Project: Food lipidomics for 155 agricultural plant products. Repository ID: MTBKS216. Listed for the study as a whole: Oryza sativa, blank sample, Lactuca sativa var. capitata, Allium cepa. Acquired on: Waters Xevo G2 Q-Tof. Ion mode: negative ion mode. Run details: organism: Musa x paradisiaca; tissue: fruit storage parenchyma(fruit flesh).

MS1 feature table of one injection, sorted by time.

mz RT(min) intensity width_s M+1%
870.6384 5.82 1.3e3 6 -
195.8124 5.83 9.4e2 2 -
669.4506 5.83 9.4e2 1 -
812.6225 5.84 1.4e3 2 -
857.6483 5.85 2.8e3 5 68
728.6502 5.85 9.1e2 1 -
885.6522 5.85 7.9e2 2 -
176.8428 5.86 1.9e3 21 -
847.6276 5.86 1.0e3 5 46
745.6379 5.86 1.3e3 4 -
745.6262 5.87 1.4e3 3 -
728.6403 5.87 1.6e3 2 -
857.6550 5.88 3.8e3 6 -
718.6187 5.88 1.8e3 3 43
195.8106 5.89 8.9e2 5 -
800.6228 5.89 8.3e2 4 -
158.9744 5.91 1.6e3 26 -
1055.7497 5.92 1.0e3 2 -
889.6809 5.92 8.6e2 3 -
915.6848 5.92 1.2e3 3 -
870.6225 5.94 9.4e2 2 -
890.6720 5.94 7.6e2 5 -
898.6955 5.94 2.4e3 4 66
885.6733 5.94 1.2e3 2 -
888.6704 5.95 1.9e3 4 -
873.6410 5.95 1.6e3 6 -
109.0396 5.95 7.7e2 8 -
883.6682 5.96 5.6e3 5 -
900.6696 5.96 1.4e3 5 -
671.4624 5.96 1.2e3 9 43
875.6329 5.97 9.4e2 2 -
884.6671 5.97 4.6e3 5 -
901.6527 5.97 7.4e2 2 -
920.7029 5.98 7.7e2 4 45
885.6670 5.99 1.3e3 5 -
669.4536 5.99 7.9e2 5 -
874.6488 5.99 7.7e2 3 -
930.7338 5.99 1.3e3 3 51
838.6337 6.01 3.3e3 5 54
178.8415 6.01 2.7e3 14 -
898.6731 6.01 8.0e2 3 -
845.6513 6.02 2.6e3 4 -
1087.7582 6.02 1.5e3 2 -
826.6337 6.03 7.0e3 7 53
846.6590 6.03 1.3e3 3 47
857.6588 6.05 1.6e3 4 -
828.6434 6.07 1.1e3 8 -
845.6596 6.07 9.8e2 2 -
858.6542 6.07 9.7e2 5 -
871.6632 6.08 1.2e3 3 -
176.8451 6.08 1.1e3 3 -
158.9742 6.09 2.0e3 12 -
743.6596 6.10 9.5e2 2 -
702.6209 6.11 1.9e3 2 37
759.6595 6.11 1.3e3 2 -
759.6459 6.11 1.2e3 2 59
729.6369 6.12 2.4e3 3 34
742.6571 6.12 1.3e3 4 -
712.6478 6.12 3.2e3 5 50
871.6687 6.13 1.2e3 2 -
743.6630 6.13 1.0e3 1 -
1031.7474 6.13 8.1e2 6 -
197.8075 6.14 9.5e2 4 -
1003.7468 6.15 1.4e3 4 64
851.6441 6.16 1.6e3 2 -
859.6669 6.18 1.1e4 5 54
849.6368 6.19 2.6e3 6 69
875.6552 6.25 1.5e3 5 89
144.8788 6.25 9.6e2 3 -
885.6809 6.26 5.1e3 5 62
852.6513 6.26 3.3e3 5 -
885.6862 6.26 5.1e3 4 62
878.6529 6.26 8.3e2 6 -
902.6719 6.26 1.1e3 5 -
877.6617 6.26 9.8e2 9 -
1102.7829 6.27 1.2e3 3 -
1101.7663 6.28 1.9e3 5 56
853.6542 6.28 1.6e3 6 -
854.6438 6.28 1.0e3 2 -
1119.7596 6.28 8.3e2 3 -
840.6506 6.30 6.4e3 6 58
671.4650 6.32 1.0e3 10 34
842.6559 6.32 1.3e3 6 -
695.4669 6.32 7.4e2 3 -
852.6448 6.34 8.7e2 2 -
726.6626 6.36 2.8e3 5 -
743.6541 6.37 1.8e3 5 38
180.8392 6.37 1.3e3 24 -
716.6304 6.37 1.6e3 4 -
727.6635 6.38 1.6e3 4 -
756.6712 6.38 1.1e3 4 71
717.6467 6.38 1.0e3 4 -
671.4704 6.38 9.7e2 13 -
746.6409 6.38 9.2e2 4 -
773.6602 6.39 1.1e3 4 -
671.4657 6.39 8.0e2 2 -
1006.7679 6.40 1.9e3 5 -
716.6416 6.40 7.5e2 2 -
180.8403 6.41 1.1e3 2 -
1007.7668 6.42 8.4e2 3 70
829.6605 6.42 8.1e2 2 -
852.6448 6.42 9.5e2 2 -
828.6492 6.43 1.7e3 6 -
1005.7629 6.43 2.7e3 4 -
672.4648 6.43 8.5e2 4 -
1031.7756 6.46 8.6e2 3 -
180.8398 6.47 1.1e3 4 -
219.8428 6.49 8.7e2 2 -
1031.7825 6.50 8.3e2 1 -
197.8081 6.51 1.1e3 12 -
866.6720 6.52 1.0e3 5 -
854.6652 6.54 7.5e3 7 54
195.8112 6.54 7.7e2 6 -
180.8370 6.55 1.0e3 3 -
730.6491 6.59 1.2e3 1 -
917.6680 6.59 7.7e2 4 -
671.4600 6.59 1.4e3 3 -
740.6752 6.61 2.6e3 4 -
757.6681 6.62 1.7e3 4 -
732.6416 6.62 8.8e2 2 -
741.6770 6.63 1.3e3 4 -
981.7639 6.63 9.0e2 2 77
887.6991 6.64 1.1e3 3 -
158.9769 6.67 1.3e3 11 -
109.0418 6.67 1.2e3 2 -
299.1985 6.67 8.8e2 3 -
176.8451 6.67 1.8e3 9 -
195.8112 6.67 7.6e2 1 -
1007.7767 6.69 8.2e2 5 83
842.6553 6.70 1.0e3 2 -
1008.7623 6.70 8.6e2 3 -
1129.8160 6.72 9.1e2 2 -
671.4690 6.72 1.1e3 10 -
880.6812 6.75 7.8e2 4 -
197.8087 6.76 9.5e2 5 -
672.4692 6.76 8.0e2 2 -
180.8408 6.77 1.5e3 16 -
868.6792 6.78 4.2e3 6 73
966.6342 6.79 7.4e2 1 -
856.6780 6.86 1.2e3 5 -
158.9760 6.87 1.4e3 7 -
868.6633 6.88 1.5e3 2 -
180.8423 6.91 9.9e2 5 -
671.4662 6.97 1.2e3 11 -
1447.9577 6.98 9.3e2 5 90
109.0411 6.99 9.8e2 6 -
882.6964 7.01 3.3e3 5 47
884.7089 7.04 8.7e2 1 -
180.8400 7.08 1.3e3 16 -
322.7155 7.13 9.7e2 2 -
324.7147 7.13 7.7e2 1 -
671.4690 7.15 1.0e3 10 -
195.8131 7.16 9.4e2 4 -
197.8078 7.16 8.1e2 7 -
219.8472 7.22 7.4e2 1 -
158.9760 7.23 1.7e3 14 -
197.8079 7.27 7.6e2 6 -
320.7141 7.33 9.4e2 3 -
219.8437 7.33 8.9e2 4 -
671.4618 7.33 7.5e2 2 -
109.0409 7.35 8.5e2 7 -
671.4647 7.42 8.5e2 5 -
197.8100 7.43 9.5e2 3 -
299.2024 7.46 8.3e2 6 -
671.4632 7.48 1.1e3 5 -
197.8055 7.52 7.8e2 1 -
144.8764 7.53 9.5e2 2 -
176.8441 7.54 1.7e3 18 -
180.8390 7.59 1.2e3 7 -
671.4637 7.61 8.7e2 3 -
176.8438 7.62 1.2e3 4 -
299.2017 7.63 7.7e2 3 -
671.4623 7.67 9.6e2 4 67
197.8071 7.71 9.7e2 8 -
158.9755 7.73 1.6e3 17 -
109.0394 7.74 1.0e3 5 -
299.2046 7.76 7.8e2 3 -
158.9723 7.78 1.4e3 3 -
178.8417 7.80 3.3e3 29 -
158.9743 7.84 1.3e3 13 -
749.6150 7.84 7.7e2 3 -
748.6174 7.85 9.7e2 4 -
197.8065 7.86 1.0e3 1 -
322.7131 7.87 7.8e2 2 -
671.4605 7.89 8.0e2 3 -
299.2049 7.91 1.1e3 3 -
195.8115 7.92 8.2e2 4 -
142.8802 7.93 9.4e2 1 -
197.8069 7.94 9.7e2 8 -
671.4691 7.96 8.7e2 2 36
195.8099 8.00 8.0e2 8 -
671.4701 8.12 8.6e2 4 -
158.9749 8.12 1.2e3 6 -
219.8466 8.13 8.3e2 5 -
299.2022 8.14 9.0e2 11 -
671.4546 8.16 8.0e2 2 -
197.8077 8.17 1.1e3 10 -
322.7117 8.30 8.7e2 2 -
299.2031 8.34 8.2e2 4 -
195.8136 8.34 7.5e2 3 -
